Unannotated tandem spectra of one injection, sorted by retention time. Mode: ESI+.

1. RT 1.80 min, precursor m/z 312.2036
m/z=192.0780 rel=230; m/z=207.0593 rel=230; m/z=225.0772 rel=293; m/z=236.0886 rel=199; m/z=239.1533 rel=999; m/z=251.0917 rel=372; m/z=259.9484 rel=201; m/z=277.0988 rel=597; m/z=293.1429 rel=203; m/z=299.8913 rel=245

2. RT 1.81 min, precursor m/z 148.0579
m/z=104.0308 rel=107; m/z=122.0413 rel=59; m/z=125.0210 rel=72; m/z=126.0469 rel=65; m/z=139.0506 rel=999; m/z=148.0566 rel=419

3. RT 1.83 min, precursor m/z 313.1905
m/z=101.0601 rel=638; m/z=145.0838 rel=816; m/z=149.0674 rel=450; m/z=189.1100 rel=450; m/z=195.1074 rel=444; m/z=239.0838 rel=444; m/z=239.1480 rel=522; m/z=258.9058 rel=999; m/z=267.0203 rel=444; m/z=272.9303 rel=488

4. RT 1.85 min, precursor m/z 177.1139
m/z=154.0571 rel=999; m/z=159.9664 rel=500; m/z=172.0256 rel=520; m/z=175.0285 rel=392

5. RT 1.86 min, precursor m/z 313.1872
m/z=101.0570 rel=206; m/z=119.0731 rel=170; m/z=133.0849 rel=298; m/z=134.0870 rel=118; m/z=145.0884 rel=123; m/z=161.9882 rel=130; m/z=169.1888 rel=123; m/z=266.2012 rel=117; m/z=311.1239 rel=135; m/z=313.1910 rel=999

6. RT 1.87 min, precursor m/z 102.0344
m/z=84.9608 rel=256; m/z=88.0239 rel=399; m/z=90.5282 rel=999; m/z=99.5350 rel=392

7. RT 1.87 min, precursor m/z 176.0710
m/z=116.9762 rel=35; m/z=125.0033 rel=46; m/z=138.9641 rel=48; m/z=154.0544 rel=285; m/z=158.0033 rel=262; m/z=159.1739 rel=59; m/z=176.0697 rel=999

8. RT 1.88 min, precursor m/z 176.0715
m/z=106.9877 rel=117; m/z=123.0371 rel=171; m/z=138.9613 rel=410; m/z=141.0493 rel=422; m/z=154.0531 rel=223; m/z=156.9702 rel=107; m/z=157.9635 rel=134; m/z=159.9742 rel=96; m/z=163.0357 rel=175; m/z=176.0694 rel=999

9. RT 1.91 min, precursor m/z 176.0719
m/z=132.0551 rel=67; m/z=137.0109 rel=31; m/z=140.9612 rel=91; m/z=145.0511 rel=96; m/z=154.0566 rel=354; m/z=155.0549 rel=63; m/z=156.9622 rel=54; m/z=158.9750 rel=43; m/z=176.0690 rel=999

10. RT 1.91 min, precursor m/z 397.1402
m/z=237.0618 rel=55; m/z=263.0825 rel=117; m/z=307.1064 rel=136; m/z=351.1317 rel=999; m/z=352.1365 rel=239; m/z=353.1356 rel=71

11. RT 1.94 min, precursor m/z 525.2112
m/z=155.0804 rel=287; m/z=236.1276 rel=239; m/z=273.9725 rel=266; m/z=304.9152 rel=313; m/z=344.8432 rel=242; m/z=381.4230 rel=348; m/z=425.9213 rel=242; m/z=522.2332 rel=361; m/z=523.2425 rel=263; m/z=525.2064 rel=999

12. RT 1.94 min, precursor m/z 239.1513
m/z=133.0879 rel=643; m/z=152.9656 rel=140; m/z=157.0797 rel=143; m/z=160.0736 rel=142; m/z=164.9295 rel=271; m/z=190.0013 rel=213; m/z=195.1185 rel=200; m/z=201.1253 rel=140; m/z=217.9373 rel=216; m/z=239.1524 rel=999

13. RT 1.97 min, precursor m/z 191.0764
m/z=84.9595 rel=148; m/z=118.0826 rel=160; m/z=136.0568 rel=286; m/z=138.9403 rel=227; m/z=144.1057 rel=824; m/z=172.0282 rel=210; m/z=172.0885 rel=175; m/z=172.1114 rel=239; m/z=181.0392 rel=173; m/z=191.0764 rel=999

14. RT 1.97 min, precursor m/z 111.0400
m/z=79.0216 rel=222; m/z=88.0253 rel=999; m/z=97.0263 rel=165; m/z=99.0154 rel=281; m/z=111.0381 rel=162

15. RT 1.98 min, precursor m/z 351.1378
m/z=151.0941 rel=181; m/z=156.0812 rel=175; m/z=234.9346 rel=151; m/z=237.1130 rel=154; m/z=263.0723 rel=153; m/z=278.8567 rel=189; m/z=307.1022 rel=217; m/z=340.3894 rel=172; m/z=349.1784 rel=406; m/z=351.1388 rel=999

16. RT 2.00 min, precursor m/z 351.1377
m/z=211.0640 rel=94; m/z=237.0645 rel=88; m/z=263.0800 rel=169; m/z=281.0841 rel=90; m/z=291.1415 rel=76; m/z=307.1068 rel=190; m/z=312.9305 rel=80; m/z=349.1447 rel=222; m/z=349.1830 rel=225; m/z=351.1358 rel=999

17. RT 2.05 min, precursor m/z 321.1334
m/z=95.0842 rel=23; m/z=121.0654 rel=19; m/z=136.0750 rel=115; m/z=158.1144 rel=17; m/z=188.0704 rel=22; m/z=207.0577 rel=16; m/z=251.0444 rel=16; m/z=319.1387 rel=20; m/z=319.2145 rel=18; m/z=321.1313 rel=999

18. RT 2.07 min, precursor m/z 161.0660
m/z=117.0373 rel=24; m/z=126.0435 rel=45; m/z=135.0519 rel=14; m/z=139.0519 rel=228; m/z=145.0191 rel=24; m/z=148.0580 rel=51; m/z=152.0632 rel=10; m/z=161.0655 rel=999

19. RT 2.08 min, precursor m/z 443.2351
m/z=161.0653 rel=999; m/z=283.1764 rel=55; m/z=302.1503 rel=412; m/z=303.1493 rel=45

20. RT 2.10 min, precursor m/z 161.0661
m/z=100.9933 rel=15; m/z=117.0394 rel=60; m/z=119.0014 rel=21; m/z=126.0459 rel=53; m/z=137.0133 rel=13; m/z=139.0519 rel=195; m/z=143.9959 rel=15; m/z=145.0159 rel=26; m/z=148.0576 rel=44; m/z=161.0650 rel=999

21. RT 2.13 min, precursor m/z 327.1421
m/z=175.0533 rel=71; m/z=193.0663 rel=250; m/z=195.0630 rel=84; m/z=219.0769 rel=54; m/z=263.1171 rel=48; m/z=283.1775 rel=147; m/z=307.1334 rel=999; m/z=308.1358 rel=104; m/z=309.1391 rel=56; m/z=327.1418 rel=251

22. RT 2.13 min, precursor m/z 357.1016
m/z=189.0439 rel=80; m/z=195.1205 rel=42; m/z=233.0706 rel=134; m/z=251.0803 rel=79; m/z=277.0948 rel=207; m/z=283.1738 rel=303; m/z=284.1825 rel=59; m/z=321.1233 rel=999; m/z=322.1267 rel=151; m/z=357.0982 rel=184

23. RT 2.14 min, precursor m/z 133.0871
m/z=89.0610 rel=194; m/z=133.0877 rel=999

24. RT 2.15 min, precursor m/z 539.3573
m/z=161.0651 rel=95; m/z=257.1868 rel=999; m/z=258.1894 rel=178; m/z=283.1723 rel=328; m/z=321.1292 rel=122; m/z=417.6503 rel=107; m/z=425.1732 rel=157; m/z=507.4991 rel=84; m/z=510.0107 rel=75; m/z=515.4265 rel=95

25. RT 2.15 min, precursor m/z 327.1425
m/z=171.0959 rel=103; m/z=184.9397 rel=113; m/z=193.0675 rel=305; m/z=195.0625 rel=122; m/z=283.1639 rel=112; m/z=291.7522 rel=135; m/z=295.9240 rel=107; m/z=307.1347 rel=999; m/z=308.1442 rel=299; m/z=327.1416 rel=330

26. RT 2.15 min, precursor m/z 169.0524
m/z=97.0990 rel=177; m/z=109.0752 rel=156; m/z=125.0009 rel=143; m/z=138.0310 rel=217; m/z=147.0369 rel=120; m/z=154.0317 rel=93; m/z=161.0007 rel=197; m/z=169.0496 rel=999

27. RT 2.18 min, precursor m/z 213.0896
m/z=149.1314 rel=90; m/z=151.0025 rel=90; m/z=160.0659 rel=156; m/z=161.0576 rel=123; m/z=162.0087 rel=130; m/z=172.9708 rel=91; m/z=182.0691 rel=208; m/z=185.0864 rel=102; m/z=191.0759 rel=135; m/z=213.0907 rel=999

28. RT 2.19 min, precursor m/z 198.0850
m/z=154.0585 rel=75; m/z=155.0613 rel=13; m/z=163.0281 rel=21; m/z=164.9653 rel=13; m/z=175.0280 rel=13; m/z=176.0707 rel=174; m/z=177.0695 rel=23; m/z=178.0649 rel=12; m/z=178.9760 rel=21; m/z=198.0840 rel=999

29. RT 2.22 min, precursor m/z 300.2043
m/z=89.0595 rel=215; m/z=133.0881 rel=96; m/z=177.1122 rel=186; m/z=185.0776 rel=101; m/z=258.1853 rel=82; m/z=268.0695 rel=254; m/z=278.0656 rel=114; m/z=283.1742 rel=999; m/z=284.1798 rel=96; m/z=298.2021 rel=379

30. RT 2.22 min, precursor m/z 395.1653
m/z=219.0545 rel=82; m/z=254.0788 rel=107; m/z=272.8313 rel=104; m/z=307.1087 rel=236; m/z=351.1305 rel=226; m/z=384.6587 rel=99; m/z=386.9723 rel=129; m/z=393.1860 rel=170; m/z=393.2129 rel=123; m/z=395.1656 rel=999

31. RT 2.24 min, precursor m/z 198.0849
m/z=97.9937 rel=29; m/z=132.0446 rel=45; m/z=135.0462 rel=28; m/z=139.0530 rel=59; m/z=145.0519 rel=101; m/z=151.0375 rel=33; m/z=154.0567 rel=84; m/z=167.0677 rel=91; m/z=176.0699 rel=441; m/z=198.0846 rel=999

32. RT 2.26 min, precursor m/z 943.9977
m/z=209.1096 rel=84; m/z=358.0315 rel=103; m/z=442.2115 rel=74; m/z=451.4926 rel=81; m/z=460.8979 rel=90; m/z=551.4818 rel=110; m/z=567.9937 rel=85; m/z=845.1108 rel=76; m/z=891.6558 rel=91; m/z=943.9875 rel=999

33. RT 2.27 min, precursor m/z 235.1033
m/z=119.0479 rel=43; m/z=149.0475 rel=41; m/z=160.0590 rel=55; m/z=167.0652 rel=64; m/z=182.0831 rel=62; m/z=187.0246 rel=46; m/z=189.0698 rel=48; m/z=198.0512 rel=50; m/z=207.0533 rel=151; m/z=235.1015 rel=999

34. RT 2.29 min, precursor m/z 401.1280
m/z=177.1117 rel=40; m/z=189.0443 rel=59; m/z=233.0712 rel=163; m/z=251.0746 rel=47; m/z=277.0987 rel=173; m/z=321.1267 rel=106; m/z=327.2021 rel=214; m/z=365.1484 rel=999; m/z=366.1548 rel=137; m/z=401.1242 rel=120

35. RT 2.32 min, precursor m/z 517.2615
m/z=133.0877 rel=128; m/z=191.0641 rel=110; m/z=249.0432 rel=79; m/z=293.0681 rel=96; m/z=327.2018 rel=723; m/z=328.2045 rel=114; m/z=337.0963 rel=69; m/z=381.1207 rel=999; m/z=382.1246 rel=190; m/z=383.1245 rel=71

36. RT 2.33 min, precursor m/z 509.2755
m/z=183.0779 rel=999; m/z=184.0798 rel=70; m/z=346.1755 rel=214

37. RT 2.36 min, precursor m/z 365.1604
m/z=116.0688 rel=112; m/z=135.1026 rel=110; m/z=169.1744 rel=123; m/z=196.1358 rel=131; m/z=305.1550 rel=146; m/z=317.1031 rel=179; m/z=347.1433 rel=121; m/z=357.0089 rel=133; m/z=363.1673 rel=270; m/z=365.1559 rel=999

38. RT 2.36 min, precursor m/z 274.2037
m/z=95.0860 rel=180; m/z=96.0913 rel=44; m/z=112.1154 rel=144; m/z=123.0826 rel=30; m/z=140.1084 rel=134; m/z=181.1228 rel=101; m/z=198.1493 rel=320; m/z=212.9777 rel=33; m/z=236.9775 rel=29; m/z=274.2018 rel=999

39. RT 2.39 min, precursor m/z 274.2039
m/z=113.1139 rel=153; m/z=116.0695 rel=164; m/z=140.1136 rel=266; m/z=198.1540 rel=442; m/z=221.1870 rel=121; m/z=228.0109 rel=144; m/z=234.9478 rel=173; m/z=255.1873 rel=121; m/z=267.9609 rel=135; m/z=274.2046 rel=999

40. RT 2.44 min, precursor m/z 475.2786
m/z=145.0864 rel=160; m/z=189.1097 rel=154; m/z=225.1372 rel=189; m/z=233.1425 rel=141; m/z=251.1484 rel=162; m/z=263.1508 rel=183; m/z=371.2240 rel=222; m/z=411.1735 rel=171; m/z=468.2364 rel=142; m/z=475.2777 rel=999

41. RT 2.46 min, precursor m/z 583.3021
m/z=177.1118 rel=64; m/z=212.0798 rel=72; m/z=213.0762 rel=590; m/z=293.0672 rel=79; m/z=337.0978 rel=63; m/z=371.2273 rel=775; m/z=372.2321 rel=131; m/z=381.1194 rel=106; m/z=425.1477 rel=999; m/z=426.1491 rel=193

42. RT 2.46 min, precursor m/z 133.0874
m/z=86.0950 rel=333; m/z=89.0597 rel=735; m/z=133.0888 rel=999

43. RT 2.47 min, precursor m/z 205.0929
m/z=139.0520 rel=20; m/z=161.0646 rel=108; m/z=183.0784 rel=240; m/z=189.0450 rel=28; m/z=205.0915 rel=999

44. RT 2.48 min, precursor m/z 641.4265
m/z=205.0970 rel=69; m/z=254.1897 rel=49; m/z=271.2018 rel=999; m/z=272.1965 rel=75; m/z=371.2265 rel=354; m/z=372.2437 rel=72; m/z=417.9716 rel=60; m/z=445.2593 rel=50; m/z=604.1468 rel=50; m/z=641.4243 rel=205

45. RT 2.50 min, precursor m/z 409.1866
m/z=104.1072 rel=80; m/z=251.1065 rel=119; m/z=270.1155 rel=81; m/z=322.1889 rel=77; m/z=327.2013 rel=77; m/z=381.9060 rel=100; m/z=392.0958 rel=110; m/z=407.1541 rel=86; m/z=407.1949 rel=500; m/z=409.1843 rel=999

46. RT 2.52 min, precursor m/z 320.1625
m/z=163.0508 rel=295; m/z=164.0483 rel=129; m/z=176.1095 rel=113; m/z=181.0561 rel=196; m/z=194.9061 rel=136; m/z=233.0720 rel=200; m/z=253.9144 rel=162; m/z=261.0848 rel=117; m/z=298.1081 rel=162; m/z=320.1582 rel=999

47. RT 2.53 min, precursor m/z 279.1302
m/z=86.0957 rel=175; m/z=160.0558 rel=110; m/z=173.0655 rel=80; m/z=182.0715 rel=196; m/z=189.0462 rel=81; m/z=198.0797 rel=100; m/z=219.0565 rel=73; m/z=257.1127 rel=69; m/z=263.0876 rel=82; m/z=279.1283 rel=999

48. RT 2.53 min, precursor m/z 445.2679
m/z=131.0799 rel=93; m/z=132.1027 rel=138; m/z=133.0888 rel=115; m/z=145.0847 rel=109; m/z=195.1264 rel=109; m/z=247.1363 rel=95; m/z=251.1502 rel=115; m/z=265.1399 rel=206; m/z=339.1994 rel=117; m/z=445.2654 rel=999

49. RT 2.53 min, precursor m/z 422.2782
m/z=86.0964 rel=277; m/z=180.9781 rel=238; m/z=288.9279 rel=269; m/z=290.8907 rel=235; m/z=335.1208 rel=294; m/z=377.1558 rel=252; m/z=413.7268 rel=375; m/z=416.4269 rel=504; m/z=420.2419 rel=243; m/z=422.2761 rel=999

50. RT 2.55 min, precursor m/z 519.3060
m/z=101.0228 rel=230; m/z=177.1150 rel=255; m/z=207.1000 rel=234; m/z=238.9635 rel=237; m/z=251.1462 rel=350; m/z=431.8763 rel=244; m/z=498.4890 rel=566; m/z=507.5009 rel=579; m/z=516.2369 rel=212; m/z=519.3075 rel=999

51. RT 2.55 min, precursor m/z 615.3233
m/z=209.0027 rel=88; m/z=366.7055 rel=79; m/z=406.8620 rel=74; m/z=495.4193 rel=118; m/z=526.4980 rel=94; m/z=570.8215 rel=73; m/z=574.2336 rel=102; m/z=606.7678 rel=74; m/z=612.2480 rel=74; m/z=615.3189 rel=999

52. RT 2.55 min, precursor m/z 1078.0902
m/z=157.0831 rel=999; m/z=177.1185 rel=139; m/z=227.1062 rel=300; m/z=271.1100 rel=127; m/z=422.0339 rel=160; m/z=521.8118 rel=123; m/z=788.6922 rel=129; m/z=852.5865 rel=118; m/z=922.0068 rel=121; m/z=1007.5450 rel=120

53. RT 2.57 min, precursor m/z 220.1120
m/z=89.0590 rel=271; m/z=149.0496 rel=388; m/z=166.0863 rel=542; m/z=167.0466 rel=394; m/z=175.0517 rel=284; m/z=191.0787 rel=290; m/z=192.0767 rel=337; m/z=193.0626 rel=999; m/z=198.1018 rel=343; m/z=220.1125 rel=813

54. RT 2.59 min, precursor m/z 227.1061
m/z=139.0531 rel=9; m/z=152.0595 rel=11; m/z=161.0665 rel=68; m/z=183.0786 rel=106; m/z=189.0446 rel=36; m/z=205.0913 rel=218; m/z=206.0924 rel=9; m/z=207.0538 rel=52; m/z=225.0677 rel=12; m/z=227.1045 rel=999

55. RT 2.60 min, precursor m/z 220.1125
m/z=154.0717 rel=391; m/z=167.0841 rel=507; m/z=188.1007 rel=477; m/z=191.0732 rel=582; m/z=193.0674 rel=999; m/z=194.0707 rel=317; m/z=197.1034 rel=380; m/z=204.0146 rel=421; m/z=217.0957 rel=589; m/z=218.0909 rel=529

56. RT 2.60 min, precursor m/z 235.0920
m/z=138.0330 rel=243; m/z=160.0443 rel=134; m/z=161.0590 rel=97; m/z=182.0582 rel=126; m/z=204.0758 rel=87; m/z=205.0124 rel=80; m/z=207.0490 rel=90; m/z=223.0277 rel=89; m/z=225.0522 rel=84; m/z=235.0896 rel=999

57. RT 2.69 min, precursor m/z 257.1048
m/z=138.0338 rel=539; m/z=147.0407 rel=218; m/z=160.0440 rel=151; m/z=178.9955 rel=103; m/z=181.0620 rel=86; m/z=204.0850 rel=75; m/z=205.0160 rel=164; m/z=223.0216 rel=96; m/z=249.0414 rel=235; m/z=257.1051 rel=999

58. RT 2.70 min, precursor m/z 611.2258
m/z=189.0400 rel=83; m/z=233.0701 rel=176; m/z=259.0861 rel=69; m/z=277.0982 rel=151; m/z=321.1206 rel=91; m/z=409.1771 rel=63; m/z=453.1990 rel=132; m/z=497.2278 rel=999; m/z=498.2319 rel=168; m/z=611.2193 rel=735

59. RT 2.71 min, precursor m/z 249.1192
m/z=161.0659 rel=35; m/z=183.0780 rel=40; m/z=189.0446 rel=27; m/z=196.0886 rel=17; m/z=205.0914 rel=77; m/z=207.0538 rel=32; m/z=218.0978 rel=13; m/z=227.1050 rel=233; m/z=233.0716 rel=61; m/z=249.1175 rel=999

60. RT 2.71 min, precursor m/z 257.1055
m/z=147.0441 rel=157; m/z=160.0465 rel=131; m/z=177.9956 rel=124; m/z=182.0554 rel=287; m/z=183.0771 rel=141; m/z=215.0423 rel=141; m/z=239.1494 rel=179; m/z=249.0432 rel=190; m/z=252.9525 rel=162; m/z=257.1044 rel=999

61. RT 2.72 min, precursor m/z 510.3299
m/z=95.0843 rel=31; m/z=112.1136 rel=47; m/z=167.1064 rel=101; m/z=184.1322 rel=32; m/z=387.1872 rel=27; m/z=437.3354 rel=28; m/z=498.4821 rel=30; m/z=507.5024 rel=46; m/z=507.9978 rel=52; m/z=510.3267 rel=999

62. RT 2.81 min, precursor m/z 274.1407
m/z=185.0803 rel=178; m/z=193.0645 rel=189; m/z=219.0820 rel=154; m/z=228.0889 rel=105; m/z=233.0695 rel=111; m/z=251.1151 rel=124; m/z=263.1078 rel=189; m/z=264.1336 rel=121; m/z=272.1359 rel=138; m/z=274.1407 rel=999

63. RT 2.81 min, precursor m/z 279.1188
m/z=132.9598 rel=289; m/z=160.0478 rel=664; m/z=182.0553 rel=243; m/z=204.0681 rel=253; m/z=205.0158 rel=388; m/z=235.0589 rel=294; m/z=235.0880 rel=289; m/z=256.1429 rel=261; m/z=257.0785 rel=220; m/z=279.1158 rel=999

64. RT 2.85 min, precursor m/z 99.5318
m/z=98.5117 rel=245; m/z=99.0043 rel=999; m/z=99.5368 rel=408

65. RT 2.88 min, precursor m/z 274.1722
m/z=89.0602 rel=999; m/z=102.0663 rel=118; m/z=107.0705 rel=60; m/z=133.0860 rel=823; m/z=134.0905 rel=90; m/z=146.0921 rel=56; m/z=155.1034 rel=63; m/z=177.1127 rel=435; m/z=221.1386 rel=169; m/z=274.1689 rel=85

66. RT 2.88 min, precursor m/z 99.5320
m/z=80.9898 rel=999

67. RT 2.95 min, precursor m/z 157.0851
m/z=95.0320 rel=26; m/z=95.0855 rel=47; m/z=97.9964 rel=16; m/z=116.0060 rel=26; m/z=117.9182 rel=17; m/z=120.0431 rel=30; m/z=123.0794 rel=93; m/z=134.0279 rel=21; m/z=157.0838 rel=999

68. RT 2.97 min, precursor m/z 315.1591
m/z=89.0600 rel=85; m/z=133.0864 rel=52; m/z=189.0430 rel=33; m/z=207.0552 rel=34; m/z=218.1012 rel=37; m/z=233.0711 rel=42; m/z=251.0791 rel=60; m/z=277.0963 rel=44; m/z=293.1449 rel=112; m/z=315.1568 rel=999

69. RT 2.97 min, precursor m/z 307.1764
m/z=89.0594 rel=999; m/z=107.0729 rel=147; m/z=117.0910 rel=139; m/z=133.0849 rel=510; m/z=166.0953 rel=144; m/z=177.1112 rel=263; m/z=178.1143 rel=164; m/z=221.1399 rel=302; m/z=283.1768 rel=271; m/z=305.1530 rel=399

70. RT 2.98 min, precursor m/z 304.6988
m/z=89.0614 rel=496; m/z=124.0780 rel=209; m/z=133.0853 rel=999; m/z=176.9845 rel=197; m/z=177.1123 rel=265; m/z=252.0802 rel=225; m/z=258.8964 rel=155; m/z=282.0921 rel=225; m/z=292.0988 rel=200; m/z=296.1811 rel=192

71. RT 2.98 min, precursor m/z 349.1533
m/z=202.1673 rel=68; m/z=207.0552 rel=100; m/z=211.0724 rel=66; m/z=233.0718 rel=121; m/z=277.1000 rel=140; m/z=306.0525 rel=65; m/z=324.8512 rel=68; m/z=326.1505 rel=999; m/z=327.1492 rel=105; m/z=347.2018 rel=106

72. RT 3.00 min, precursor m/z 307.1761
m/z=144.9779 rel=65; m/z=181.0469 rel=76; m/z=193.0799 rel=126; m/z=248.0405 rel=146; m/z=250.8724 rel=96; m/z=251.0869 rel=79; m/z=252.2385 rel=113; m/z=305.1568 rel=999; m/z=305.2059 rel=59

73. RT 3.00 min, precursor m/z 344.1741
m/z=133.0901 rel=209; m/z=157.0824 rel=187; m/z=181.0508 rel=161; m/z=211.1173 rel=165; m/z=226.9499 rel=167; m/z=254.1410 rel=999; m/z=260.1665 rel=250; m/z=328.2391 rel=163; m/z=334.1136 rel=185; m/z=335.1820 rel=302

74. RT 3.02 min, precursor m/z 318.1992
m/z=89.0601 rel=829; m/z=102.0683 rel=87; m/z=133.0870 rel=999; m/z=134.0896 rel=124; m/z=155.1000 rel=117; m/z=164.1057 rel=72; m/z=177.1120 rel=466; m/z=221.1396 rel=146; m/z=265.1678 rel=74; m/z=283.1764 rel=126

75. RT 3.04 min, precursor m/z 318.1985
m/z=89.0599 rel=819; m/z=102.0692 rel=111; m/z=107.0767 rel=70; m/z=133.0857 rel=999; m/z=177.1137 rel=616; m/z=178.1196 rel=89; m/z=221.1409 rel=176; m/z=267.0916 rel=74; m/z=283.1819 rel=145; m/z=301.0682 rel=64

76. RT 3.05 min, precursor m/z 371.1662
m/z=189.0452 rel=78; m/z=225.0670 rel=78; m/z=251.0810 rel=162; m/z=277.0958 rel=125; m/z=282.1059 rel=79; m/z=338.1828 rel=88; m/z=348.1575 rel=999; m/z=348.6693 rel=215; m/z=365.1467 rel=94; m/z=371.1688 rel=80

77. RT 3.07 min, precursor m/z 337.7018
m/z=89.0572 rel=920; m/z=133.0780 rel=615; m/z=177.1190 rel=874; m/z=181.0847 rel=688; m/z=189.0451 rel=695; m/z=239.0030 rel=602; m/z=283.1728 rel=582; m/z=301.1520 rel=853; m/z=310.9165 rel=642; m/z=329.2000 rel=999

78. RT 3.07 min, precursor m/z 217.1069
m/z=105.0310 rel=47; m/z=157.0564 rel=35; m/z=157.0826 rel=48; m/z=217.1063 rel=999

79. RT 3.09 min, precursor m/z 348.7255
m/z=89.0598 rel=562; m/z=131.0721 rel=68; m/z=133.0864 rel=999; m/z=166.0900 rel=129; m/z=177.1129 rel=418; m/z=188.1022 rel=79; m/z=221.1395 rel=119; m/z=265.1668 rel=82; m/z=283.1748 rel=118; m/z=340.2127 rel=97

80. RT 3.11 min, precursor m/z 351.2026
m/z=89.0597 rel=926; m/z=133.0874 rel=999; m/z=144.0770 rel=358; m/z=166.0887 rel=215; m/z=177.1136 rel=637; m/z=200.1033 rel=136; m/z=221.1367 rel=333; m/z=235.8904 rel=147; m/z=349.1835 rel=247; m/z=351.2029 rel=241

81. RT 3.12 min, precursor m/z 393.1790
m/z=102.0627 rel=208; m/z=173.0749 rel=307; m/z=245.0890 rel=353; m/z=277.1059 rel=197; m/z=287.8408 rel=203; m/z=370.1741 rel=999; m/z=370.6851 rel=353; m/z=374.1424 rel=261; m/z=391.2226 rel=222; m/z=391.2585 rel=796

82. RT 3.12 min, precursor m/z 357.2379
m/z=133.0849 rel=741; m/z=199.1781 rel=375; m/z=210.1116 rel=479; m/z=219.9965 rel=304; m/z=227.1706 rel=999; m/z=284.1400 rel=395; m/z=307.7491 rel=299; m/z=327.1906 rel=333; m/z=337.1660 rel=333; m/z=337.1920 rel=333

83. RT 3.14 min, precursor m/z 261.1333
m/z=78.0542 rel=66; m/z=133.1075 rel=81; m/z=164.9872 rel=60; m/z=174.0674 rel=67; m/z=183.0770 rel=77; m/z=205.1000 rel=74; m/z=238.0139 rel=57; m/z=240.0829 rel=66; m/z=243.0257 rel=58; m/z=261.1314 rel=999

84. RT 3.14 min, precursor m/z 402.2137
m/z=104.0548 rel=291; m/z=129.0301 rel=363; m/z=141.0992 rel=298; m/z=243.1572 rel=338; m/z=247.0779 rel=288; m/z=384.2090 rel=830; m/z=384.7115 rel=463; m/z=400.1754 rel=507; m/z=400.4708 rel=391; m/z=402.2122 rel=999

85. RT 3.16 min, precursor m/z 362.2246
m/z=89.0601 rel=763; m/z=102.0672 rel=77; m/z=124.0835 rel=61; m/z=133.0862 rel=999; m/z=155.1000 rel=120; m/z=177.1126 rel=550; m/z=178.1145 rel=62; m/z=199.1255 rel=70; m/z=221.1420 rel=170; m/z=283.1757 rel=120

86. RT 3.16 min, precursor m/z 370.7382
m/z=89.0601 rel=592; m/z=107.0716 rel=90; m/z=133.0867 rel=999; m/z=177.1111 rel=475; m/z=199.1257 rel=114; m/z=221.1366 rel=272; m/z=265.1633 rel=92; m/z=283.1779 rel=154; m/z=327.2013 rel=81; m/z=362.2206 rel=171

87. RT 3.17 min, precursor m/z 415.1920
m/z=189.0419 rel=158; m/z=233.0707 rel=189; m/z=251.0818 rel=168; m/z=259.0854 rel=95; m/z=277.0984 rel=149; m/z=321.1291 rel=135; m/z=381.1918 rel=340; m/z=382.1988 rel=74; m/z=392.1876 rel=999; m/z=392.6908 rel=81

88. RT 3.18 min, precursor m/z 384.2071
m/z=89.0601 rel=51; m/z=133.0855 rel=42; m/z=166.0891 rel=54; m/z=188.1033 rel=27; m/z=232.1300 rel=27; m/z=254.1400 rel=27; m/z=374.2219 rel=25; m/z=381.7021 rel=78; m/z=382.1992 rel=64; m/z=384.2054 rel=999

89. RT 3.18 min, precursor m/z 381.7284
m/z=89.0601 rel=999; m/z=133.0844 rel=914; m/z=165.1101 rel=192; m/z=210.1142 rel=195; m/z=233.0826 rel=243; m/z=251.0830 rel=266; m/z=283.1773 rel=221; m/z=331.1691 rel=223; m/z=373.2140 rel=186; m/z=373.7209 rel=367

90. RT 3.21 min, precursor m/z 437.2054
m/z=189.0433 rel=111; m/z=207.0542 rel=170; m/z=233.0699 rel=179; m/z=251.0793 rel=107; m/z=277.0982 rel=116; m/z=403.2106 rel=284; m/z=414.1997 rel=999; m/z=414.7041 rel=406; m/z=415.2017 rel=126; m/z=435.2656 rel=117

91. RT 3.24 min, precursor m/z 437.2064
m/z=233.0678 rel=217; m/z=289.1812 rel=241; m/z=303.1102 rel=206; m/z=326.8344 rel=224; m/z=392.1803 rel=297; m/z=403.2018 rel=595; m/z=403.7108 rel=220; m/z=414.1984 rel=999; m/z=414.7069 rel=729; m/z=435.2461 rel=196

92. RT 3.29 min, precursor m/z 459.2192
m/z=207.0547 rel=304; m/z=233.0722 rel=452; m/z=251.0909 rel=111; m/z=277.0931 rel=225; m/z=403.7364 rel=116; m/z=425.2205 rel=488; m/z=425.7283 rel=270; m/z=426.2279 rel=127; m/z=436.2159 rel=999; m/z=436.7278 rel=211

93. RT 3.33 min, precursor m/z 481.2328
m/z=233.0674 rel=263; m/z=251.0808 rel=180; m/z=277.0966 rel=191; m/z=436.7109 rel=148; m/z=447.2353 rel=449; m/z=447.7334 rel=354; m/z=458.2264 rel=999; m/z=458.7267 rel=464; m/z=459.2308 rel=168; m/z=479.2859 rel=153

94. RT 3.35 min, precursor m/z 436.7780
m/z=89.0843 rel=775; m/z=133.1232 rel=999; m/z=177.1633 rel=650; m/z=283.2539 rel=696; m/z=302.9536 rel=487; m/z=305.1307 rel=457; m/z=364.0577 rel=389; m/z=390.9503 rel=490; m/z=414.8560 rel=322; m/z=426.7463 rel=496

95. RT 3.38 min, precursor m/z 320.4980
m/z=174.1218 rel=490; m/z=189.0967 rel=384; m/z=207.1088 rel=377; m/z=227.1700 rel=387; m/z=233.1298 rel=999; m/z=240.1757 rel=880; m/z=251.1445 rel=677; m/z=262.1951 rel=588; m/z=277.1695 rel=978; m/z=284.2130 rel=595

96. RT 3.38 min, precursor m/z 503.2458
m/z=189.0945 rel=145; m/z=233.1331 rel=191; m/z=251.1445 rel=171; m/z=277.1672 rel=329; m/z=469.3724 rel=273; m/z=469.8763 rel=234; m/z=472.3791 rel=169; m/z=480.3667 rel=999; m/z=480.8661 rel=371; m/z=481.3745 rel=185

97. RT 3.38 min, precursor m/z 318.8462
m/z=89.0819 rel=432; m/z=133.1187 rel=443; m/z=152.0999 rel=426; m/z=174.1196 rel=787; m/z=207.1104 rel=999; m/z=221.1991 rel=341; m/z=251.1465 rel=920; m/z=277.1712 rel=945; m/z=278.1836 rel=406; m/z=284.2159 rel=697

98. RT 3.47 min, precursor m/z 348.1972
m/z=89.0603 rel=696; m/z=102.1059 rel=106; m/z=133.0857 rel=999; m/z=155.0971 rel=130; m/z=177.1126 rel=535; m/z=178.1120 rel=139; m/z=221.1428 rel=356; m/z=233.0821 rel=134; m/z=283.1775 rel=248; m/z=327.1998 rel=260

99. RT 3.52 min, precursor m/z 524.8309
m/z=89.0597 rel=707; m/z=133.0857 rel=999; m/z=134.0892 rel=126; m/z=175.0954 rel=150; m/z=177.1124 rel=782; m/z=188.1042 rel=120; m/z=210.1166 rel=123; m/z=221.1388 rel=365; m/z=298.1718 rel=117; m/z=327.2050 rel=103

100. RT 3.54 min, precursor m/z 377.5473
m/z=89.0604 rel=554; m/z=102.0676 rel=124; m/z=124.0797 rel=82; m/z=133.0862 rel=999; m/z=146.0925 rel=75; m/z=155.0993 rel=133; m/z=177.1130 rel=518; m/z=199.1256 rel=82; m/z=221.1385 rel=156; m/z=283.1750 rel=111

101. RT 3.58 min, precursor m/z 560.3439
m/z=89.0599 rel=386; m/z=117.0912 rel=97; m/z=131.0703 rel=105; m/z=133.0870 rel=999; m/z=134.0901 rel=136; m/z=164.1046 rel=94; m/z=177.1120 rel=768; m/z=199.1273 rel=107; m/z=221.1396 rel=324; m/z=265.1635 rel=97

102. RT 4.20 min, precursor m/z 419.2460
m/z=103.0770 rel=177; m/z=129.0900 rel=94; m/z=133.0784 rel=85; m/z=161.1170 rel=180; m/z=167.0795 rel=91; m/z=199.0943 rel=84; m/z=224.1326 rel=126; m/z=301.3714 rel=96; m/z=393.2342 rel=89; m/z=419.2427 rel=999

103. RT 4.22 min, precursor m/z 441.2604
m/z=103.0754 rel=117; m/z=117.0916 rel=282; m/z=133.0867 rel=190; m/z=147.1015 rel=105; m/z=161.1160 rel=104; m/z=177.1112 rel=113; m/z=363.2011 rel=82; m/z=425.2268 rel=70; m/z=438.7557 rel=154; m/z=441.2561 rel=999

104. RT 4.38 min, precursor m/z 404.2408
m/z=89.0601 rel=85; m/z=103.0759 rel=148; m/z=117.0940 rel=58; m/z=133.0878 rel=56; m/z=161.1149 rel=67; m/z=180.1046 rel=47; m/z=231.1395 rel=51; m/z=401.7307 rel=80; m/z=402.2370 rel=45; m/z=404.2393 rel=999

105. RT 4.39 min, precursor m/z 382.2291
m/z=89.0601 rel=641; m/z=103.0787 rel=999; m/z=117.0919 rel=981; m/z=131.1109 rel=389; m/z=151.0871 rel=386; m/z=162.1085 rel=465; m/z=237.1771 rel=364; m/z=254.1036 rel=395; m/z=274.8741 rel=364; m/z=321.7238 rel=337

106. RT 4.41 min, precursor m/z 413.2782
m/z=89.0591 rel=139; m/z=103.0753 rel=999; m/z=117.0911 rel=733; m/z=133.0865 rel=137; m/z=147.1023 rel=673; m/z=177.1110 rel=297; m/z=191.1272 rel=218; m/z=205.1457 rel=169; m/z=219.1583 rel=125; m/z=253.1686 rel=118

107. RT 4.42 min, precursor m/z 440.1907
m/z=133.0859 rel=130; m/z=214.9861 rel=176; m/z=232.9957 rel=267; m/z=251.0082 rel=138; m/z=275.0130 rel=133; m/z=293.0171 rel=126; m/z=311.0357 rel=127; m/z=367.0178 rel=210; m/z=431.1794 rel=223; m/z=440.1888 rel=999

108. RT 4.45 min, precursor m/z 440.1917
m/z=103.0756 rel=195; m/z=214.9873 rel=228; m/z=217.1629 rel=206; m/z=233.0049 rel=181; m/z=265.1642 rel=153; m/z=311.0276 rel=145; m/z=431.1949 rel=221; m/z=431.6817 rel=170; m/z=432.1964 rel=225; m/z=440.1884 rel=999

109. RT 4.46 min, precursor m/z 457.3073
m/z=89.0589 rel=173; m/z=103.0758 rel=999; m/z=117.0926 rel=491; m/z=133.0863 rel=619; m/z=147.1033 rel=623; m/z=161.1149 rel=299; m/z=177.1123 rel=394; m/z=191.1296 rel=155; m/z=221.1431 rel=124; m/z=253.1637 rel=119

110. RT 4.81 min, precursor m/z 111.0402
m/z=81.5182 rel=639; m/z=90.5253 rel=133; m/z=90.7748 rel=53; m/z=99.5299 rel=999; m/z=103.5265 rel=515; m/z=108.5384 rel=426

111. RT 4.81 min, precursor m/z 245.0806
m/z=111.1173 rel=105; m/z=139.9995 rel=128; m/z=202.0987 rel=100; m/z=204.0206 rel=78; m/z=226.1785 rel=96; m/z=243.1289 rel=113; m/z=245.0828 rel=999

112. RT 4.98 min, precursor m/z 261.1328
m/z=203.1144 rel=35; m/z=240.9337 rel=55; m/z=243.0049 rel=39; m/z=243.2328 rel=37; m/z=259.0226 rel=12; m/z=261.1310 rel=999

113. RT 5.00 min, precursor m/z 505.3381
m/z=89.0600 rel=268; m/z=103.0744 rel=570; m/z=117.0895 rel=178; m/z=133.0860 rel=299; m/z=147.1038 rel=228; m/z=177.1127 rel=241; m/z=217.1227 rel=141; m/z=261.1469 rel=157; m/z=414.4738 rel=148; m/z=505.3351 rel=999

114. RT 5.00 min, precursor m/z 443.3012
m/z=89.0590 rel=185; m/z=103.0755 rel=549; m/z=203.0437 rel=162; m/z=235.1587 rel=290; m/z=270.1767 rel=336; m/z=290.0551 rel=164; m/z=362.2225 rel=173; m/z=408.1735 rel=177; m/z=424.1653 rel=277; m/z=443.2975 rel=999

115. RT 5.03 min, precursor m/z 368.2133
m/z=103.0755 rel=192; m/z=133.0875 rel=227; m/z=186.0411 rel=443; m/z=226.2255 rel=313; m/z=305.3621 rel=227; m/z=338.9288 rel=229; m/z=348.2521 rel=245; m/z=365.2048 rel=225; m/z=366.2680 rel=999; m/z=368.2099 rel=322

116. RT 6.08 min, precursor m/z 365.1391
m/z=184.0729 rel=34; m/z=202.9974 rel=27; m/z=226.1729 rel=27; m/z=231.0945 rel=58; m/z=248.0289 rel=33; m/z=263.1294 rel=26; m/z=311.1861 rel=35; m/z=320.6888 rel=25; m/z=363.2549 rel=46; m/z=365.1359 rel=999

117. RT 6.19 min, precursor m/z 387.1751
m/z=136.9221 rel=92; m/z=190.9532 rel=177; m/z=351.1497 rel=245; m/z=352.1526 rel=65; m/z=369.1620 rel=999; m/z=370.1615 rel=200; m/z=371.1633 rel=151; m/z=371.2195 rel=61; m/z=385.2936 rel=72; m/z=387.1718 rel=655

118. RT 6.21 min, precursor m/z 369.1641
m/z=136.9226 rel=188; m/z=172.9421 rel=186; m/z=190.9523 rel=367; m/z=208.9586 rel=149; m/z=219.0525 rel=76; m/z=296.2880 rel=95; m/z=297.2061 rel=70; m/z=333.1386 rel=102; m/z=351.1465 rel=110; m/z=369.1618 rel=999

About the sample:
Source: Homo sapiens
Acquired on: maXis
Extract: ethanol-water 1:1
Material: facial skin swab
Clinical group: healthy
Method: C18 reverse phase, ESI positive, maXis
Data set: Shiseido skin samples
Tags: skin, beauty products
Accession: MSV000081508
